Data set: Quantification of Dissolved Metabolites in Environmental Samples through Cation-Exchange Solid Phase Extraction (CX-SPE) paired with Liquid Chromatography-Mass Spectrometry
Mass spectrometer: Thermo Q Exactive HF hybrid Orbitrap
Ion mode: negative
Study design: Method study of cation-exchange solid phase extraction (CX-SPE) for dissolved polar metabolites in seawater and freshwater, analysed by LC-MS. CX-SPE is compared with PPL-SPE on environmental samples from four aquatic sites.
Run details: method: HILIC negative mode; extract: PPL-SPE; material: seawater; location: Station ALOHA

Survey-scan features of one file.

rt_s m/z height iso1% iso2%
807 320.896 3.7e4 - -
807 126.019 3.7e4 - -
808 310.878 6.0e4 - -
808 157.011 4.7e4 - -
808 227.427 3.9e4 - -
809 115.003 1.8e5 - -
809 114.935 1.1e5 - -
809 139.006 9.8e4 - -
809 84.044 5.7e4 - -
809 152.986 4.6e4 - -
809 220.084 3.8e4 - -
809 230.068 3.7e4 - -
810 217.072 7.3e4 - -
812 61.996 2.8e5 - -
812 212.131 5.9e4 - -
812 227.425 4.7e4 - -
813 114.935 1.1e5 - -
813 108.045 4.4e4 - -
813 97.003 4.3e4 - -
813 119.946 4.1e4 - -
814 166.062 9.6e4 - -
814 219.089 4.6e4 - -
814 156.041 3.7e4 - -
815 93.045 4.0e4 - -
817 84.019 7.7e4 - -
818 61.017 7.8e4 - -
818 180.077 4.5e4 - -
819 89.013 1.4e5 - -
819 201.078 1.1e5 - -
819 183.067 1.1e5 - -
819 200.094 8.0e4 - -
819 159.030 6.3e4 - -
819 169.051 5.3e4 - -
819 224.094 4.6e4 - -
819 187.081 4.6e4 - -
819 162.030 4.6e4 - -
819 269.116 4.0e4 - -
819 170.046 4.0e4 - -
820 228.089 9.5e4 - -
820 196.063 7.9e4 - -
820 199.062 6.9e4 - -
820 117.020 6.7e4 - -
820 115.029 6.3e4 - -
820 212.018 5.9e4 - -
820 240.089 4.3e4 - -
821 166.957 1.2e5 - -
821 140.965 5.2e4 - -
821 158.035 5.2e4 - -
822 139.006 9.4e4 - -
822 61.036 5.2e4 - -
822 115.050 3.9e4 - -
825 212.134 4.6e4 - -
827 416.843 4.0e4 - -
828 61.002 1.2e5 - -
829 281.052 7.8e4 - -
829 110.939 7.5e4 - -
829 76.990 3.8e4 - -
829 61.010 3.8e4 - -
830 61.027 5.2e4 - -
830 212.132 5.2e4 - -
831 227.031 1.4e5 - -
831 61.998 5.6e4 - -
832 74.993 1.7e5 - -
832 334.897 1.4e5 - -
832 180.958 7.6e4 - -
832 268.925 7.0e4 - -
834 212.875 4.2e4 - -
835 122.035 2.6e5 - -
835 114.935 1.0e5 - -
835 139.006 9.9e4 - -
836 244.906 7.7e4 - -
838 400.869 8.6e4 - -
839 148.062 5.2e4 - -
840 350.870 5.3e4 - -
841 61.027 6.1e4 - -
842 136.942 1.2e5 - -
842 61.009 3.6e4 - -
843 61.017 1.5e5 - -
844 61.018 8.8e4 - -
844 201.089 3.6e4 - -
845 166.062 1.2e5 - -
845 135.030 7.6e4 - -
845 117.020 5.9e4 - -
845 218.105 4.6e4 - -
845 119.035 4.1e4 - -
845 136.014 3.8e4 - -
846 120.019 8.3e4 - -
846 204.913 7.2e4 - -
847 178.062 9.3e4 - -
847 94.004 9.2e4 - -
847 158.047 9.1e4 - -
847 153.030 4.4e4 - -
847 125.071 4.1e4 - -
847 181.051 3.8e4 - -
847 206.068 3.7e4 - -
848 141.000 9.5e4 - -
849 294.904 1.9e5 - -
849 139.006 8.6e4 - -
849 141.066 4.6e4 - -
849 137.054 4.5e4 - -
